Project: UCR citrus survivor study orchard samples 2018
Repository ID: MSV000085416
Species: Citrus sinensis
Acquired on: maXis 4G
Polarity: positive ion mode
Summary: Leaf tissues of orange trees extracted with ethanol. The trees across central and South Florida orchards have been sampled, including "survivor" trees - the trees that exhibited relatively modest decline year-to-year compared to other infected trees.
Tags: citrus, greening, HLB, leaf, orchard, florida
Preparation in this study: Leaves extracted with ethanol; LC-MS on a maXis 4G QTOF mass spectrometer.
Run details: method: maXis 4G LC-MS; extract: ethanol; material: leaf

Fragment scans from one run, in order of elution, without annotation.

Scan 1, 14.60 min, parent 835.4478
strong (>30%): 226.9503 767.4576 768.4658
medium (5-30%): 158.9644 170.9788 294.9431 323.1971 325.2094 362.9110 420.8830 430.9131 487.2211 489.2278 498.9012 499.8997 566.8875 769.4669 770.4849 771.4879
weak (<5%): 83.0838 283.0249 329.0313 465.2437 634.8675 724.8458

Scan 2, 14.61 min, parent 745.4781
strong (>30%): 745.4780
medium (5-30%): 148.9970 170.9790 301.2098 619.4699 743.4628
weak (<5%): 91.0523 95.0844 123.1175 124.9355 149.1331 158.9659 167.0106 200.9537 211.0087 226.9510 302.2167 306.2780 325.2090 338.2694 437.1972 465.2417 466.2422 467.2500 472.9031 483.2430 487.2265 489.2401 597.4907 598.4920 599.5131 620.4665 621.4741 622.5002 623.4975 637.4825

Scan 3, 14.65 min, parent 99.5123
strong (>30%): 88.0040 97.0084
medium (5-30%): 79.0000 89.0013 98.0077
weak (<5%): 90.0019 97.9530

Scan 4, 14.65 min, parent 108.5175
strong (>30%): 87.0034 98.0115
medium (5-30%): 76.0014 88.0055 89.0017 90.9428 93.0042 94.0131 96.0107 97.0101 99.9462

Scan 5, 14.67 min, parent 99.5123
strong (>30%): 88.0039 89.0017 97.0097
medium (5-30%): 78.9986 87.0036 98.0074
weak (<5%): 79.9952

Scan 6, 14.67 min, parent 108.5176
strong (>30%): 87.0044 96.0089
medium (5-30%): 77.9986 82.9961 85.0067 88.0035 90.0064 95.0172 96.9916 97.0091 98.0135 99.0134 99.9488
weak (<5%): 79.0009 90.9373 92.9544 93.0077

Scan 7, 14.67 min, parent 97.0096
strong (>30%): 87.0059 88.0039 97.0098
medium (5-30%): 78.0005 82.9850 94.0107

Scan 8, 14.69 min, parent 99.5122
strong (>30%): 87.0045 88.0043 96.0091 97.0093
medium (5-30%): 82.9985 84.9956 96.1280 97.0615 98.0058
weak (<5%): 78.0003 79.0018 80.9958 92.9445

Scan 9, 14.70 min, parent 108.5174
strong (>30%): 87.0043 96.0092
medium (5-30%): 77.9983 82.9961 86.0056 97.0097
weak (<5%): 95.0115 98.0153 99.0107 105.0135

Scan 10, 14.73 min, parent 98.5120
strong (>30%): 87.0039 96.0099
medium (5-30%): 77.9989 82.9958 88.0043 95.0108 97.0100
weak (<5%): 86.0033

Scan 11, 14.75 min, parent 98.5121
strong (>30%): 87.0041 96.0092
medium (5-30%): 77.9987 86.0053 88.0043 97.0094
weak (<5%): 90.9481

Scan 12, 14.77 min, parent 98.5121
strong (>30%): 87.0042 96.0097
medium (5-30%): 77.9980 88.0069 88.0228 97.0115
weak (<5%): 79.0202 82.9958

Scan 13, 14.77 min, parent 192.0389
strong (>30%): 81.0708 83.9283 105.9611 118.9516 119.0835 122.0170 123.9642 128.0502 128.0649 128.9514 130.9777 131.9733 134.0211 139.0077 140.0331 140.9509 149.9536 153.0677 155.9799 168.9474 169.0215 169.9484 172.0009 172.0293 173.0491 175.0400 180.0429 185.0177 185.0589 187.0631 189.0652 192.0387

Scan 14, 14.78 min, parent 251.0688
strong (>30%): 251.0693
medium (5-30%): 84.9589 95.0492 128.9524 131.0850 137.9639 139.9912 143.0835 145.1013 147.1145 153.9598 164.9305 166.0235 175.9281 177.0420 186.0048 186.9292 187.8680 188.0038 197.0074 203.1073 204.0570 205.0810 206.0210 206.9125 208.9205 214.0046 215.0792 218.0754 219.9404 224.9326 245.9319 248.0314 248.0571

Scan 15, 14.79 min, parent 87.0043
strong (>30%): 76.9985 87.0042

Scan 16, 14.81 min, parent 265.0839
strong (>30%): 177.0447 265.0864
medium (5-30%): 85.1035 93.0673 113.9621 131.9860 146.9034 150.0329 156.8922 159.0321 162.0447 168.0426 179.0231 185.0494 192.0659 195.0521 197.0227 199.0681 202.0639 202.8909 206.9524 207.9997 211.0685 213.0647 218.0765 219.0754 227.9454 228.0588 231.8917 237.9075 243.0851 246.9686 254.8820 255.9155 257.9110 263.0890

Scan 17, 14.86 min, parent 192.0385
strong (>30%): 88.9676 128.9536 131.0507 146.9637 149.9471 159.0434 160.0190 168.9586 172.0256 175.0376 182.0480 185.0588 187.0639
medium (5-30%): 111.9821 113.9684 115.9632 123.9624 129.9946 131.9992 145.0204 147.0466 151.0396 151.9397 164.9845 167.9522 170.9461 171.0536 172.0651 174.0587 181.0380 186.0492 189.0505 190.0846

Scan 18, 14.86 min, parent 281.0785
strong (>30%): 135.1151 175.0837 185.0598 190.8702 196.9828 202.9679 207.1029 213.0586 216.0304 229.0856 229.9020 231.9006 241.9003 244.0286 259.8927 267.0834 272.0538
medium (5-30%): 84.9592 95.0513 111.1177 137.9620 141.9587 159.0364 160.0386 169.0637 186.8934 201.0878 206.0424 213.8845 214.0571 228.0774 233.9452 236.8691 237.0325 251.9702 258.0798

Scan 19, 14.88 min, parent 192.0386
strong (>30%): 105.9594 128.9519 160.0168 170.0443 172.0272 181.0261 185.0582 192.0426
medium (5-30%): 99.0445 108.9576 128.9306 130.0783 130.9888 131.9704 133.0322 139.0185 139.0372 140.9512 146.9617 149.0104 152.0304 164.9844 167.9583 169.0214 169.0562 170.9489 175.0378 179.0444 180.9167 183.1280 186.0587 187.0196

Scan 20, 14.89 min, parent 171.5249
strong (>30%): 84.9586 126.0905 130.0063 130.9678 131.9315 132.0022 150.0090 154.9691
medium (5-30%): 78.9970 84.9407 88.9531 103.9504 106.9988 108.9562 113.9608 118.9725 125.9655 128.9368 129.0644 131.9784 139.9919 145.0645 147.9891 148.9817 149.0283 149.9364 150.0630 151.0120 151.0383 157.0635 158.9623 161.0176 162.0338 166.0120

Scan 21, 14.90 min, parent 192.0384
strong (>30%): 128.9518 146.9625 160.0171 172.0266 181.0317 185.0562 189.0519 192.0405
medium (5-30%): 101.9751 123.9644 127.9893 133.0267 141.0691 142.9724 146.0144 149.9468 149.9829 151.0111 151.9493 158.0156 159.0477 164.9852 167.9487 167.9781 168.0355 170.0415 170.9729 172.0497 177.0168 178.0286 182.9150 183.0349 186.0626

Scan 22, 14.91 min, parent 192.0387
strong (>30%): 128.9504 146.9601 160.0169 172.0273 181.0294 183.0340 185.0578 186.0620
medium (5-30%): 95.0520 116.0929 125.1248 128.0262 131.9750 135.0433 139.9950 151.0117 153.0137 167.9788 168.0226 169.9485 182.0363 183.0807 184.2375 189.0951 190.0342 190.0696 192.0369

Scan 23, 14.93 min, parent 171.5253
strong (>30%): 111.0825 128.9518 130.0092 130.9699 132.0065 150.0107 155.0596 158.9754 160.0176 161.1782 165.0725 169.9824
medium (5-30%): 80.9961 88.0136 97.9643 102.9475 111.0445 112.9522 117.9350 126.0936 128.0619 129.9527 131.9299 137.9649 139.0575 139.9910 140.0309 141.9552 142.9563 146.9626 146.9826 148.0193 151.0097 161.9131 167.9826 168.0437

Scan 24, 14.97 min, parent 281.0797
strong (>30%): 213.0529 216.0310 281.0781
medium (5-30%): 84.9597 119.0497 133.9705 149.0921 150.9439 157.0636 165.0910 172.9646 186.0671 197.9902 202.0285 207.0099 212.8665 212.8844 216.8531 217.0329 217.0713 218.8734 226.0786 229.0870 236.8697 241.8843 243.0974 244.0195 246.8673 263.0358 263.0676 266.0498 267.0592 272.0561 272.0744 273.0687 279.0186

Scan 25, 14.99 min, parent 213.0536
strong (>30%): 213.0546
medium (5-30%): 127.0550 128.0615 129.0663 179.0377 184.0513 185.0591 186.0694 211.0740
weak (<5%): 84.9595 92.9038 115.0517 125.9844 128.9486 131.0484 131.9258 143.0210 146.9653 152.0592 153.0127 153.0699 155.0602 157.0597 158.0311 158.0672 162.0423 170.0440 175.0065 193.0558 197.0532 198.0707 198.9641 200.0565 206.0585 208.0562 211.1425

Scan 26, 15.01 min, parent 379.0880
strong (>30%): 213.0538 229.0850 257.0788 313.1458 314.1452
medium (5-30%): 133.1011 163.0423 185.0628 211.0736 214.0626 215.0346 217.0530 224.0025 229.0577 230.0470 234.8337 241.0739 243.1034 251.0712 256.0747 266.9375 271.0942 272.9506 275.0703 295.0838 301.0118 319.1339 321.0680 321.9469 354.0307 355.8548 359.1634 360.0290 371.1173 371.1469 371.2887

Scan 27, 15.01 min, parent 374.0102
strong (>30%): 185.0595 213.0549
medium (5-30%): 214.0570 228.0791 229.0831 327.1557 349.0306
weak (<5%): 128.0602 157.0641 159.0441 171.0819 184.0521 186.0627 255.0699 265.9712 272.9566 298.0759 311.1286

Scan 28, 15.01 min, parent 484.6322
strong (>30%): 213.0556 229.0855 259.0966 370.0877
medium (5-30%): 189.0540 214.0583 230.0891 243.1006 245.1170 255.0663 260.1024 274.0897 282.9965 301.0134 371.0867 379.0896 380.0888
weak (<5%): 112.0554 175.0404 203.1065 243.0654 259.0367 282.0172 284.0067 284.9746 288.9796 295.9908 296.9958 299.9997 304.0126 369.1138 381.0860 430.0750 459.4028

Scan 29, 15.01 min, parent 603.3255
strong (>30%): 213.0560 345.2405
medium (5-30%): 81.0310 125.0567 147.1167 214.0588 228.0806 229.0860 243.1733 281.0798 346.2423 349.1387 374.0103 386.1030 491.1427
weak (<5%): 163.1466 185.0633 244.1770 266.0691 282.0795 285.0424 347.2460 349.0611 350.1421 361.2253 373.0405 375.0203 376.1074 377.0997 378.0936 387.1045 392.0219

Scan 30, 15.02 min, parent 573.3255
strong (>30%): 345.2429
medium (5-30%): 125.0583 213.0581 243.1734 346.2469 349.1434
weak (<5%): 81.0321 183.0996 244.1765 347.2470

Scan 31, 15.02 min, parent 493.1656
strong (>30%): 265.0857 267.1018
medium (5-30%): 213.0564 245.1194 251.0716 266.0891 268.1074 386.1033 395.1155
weak (<5%): 185.0592 229.0905 269.0766 370.0883 378.1040

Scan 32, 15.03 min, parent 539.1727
strong (>30%): 281.0799
medium (5-30%): 282.0807 299.0943 311.1264 313.0165 426.1355
weak (<5%): 84.9587 95.0845 147.1209 175.0433 213.0569 228.0773 229.0901 280.1314 313.1756 331.0598 332.0584 349.0656 369.0795 419.1135 427.0813
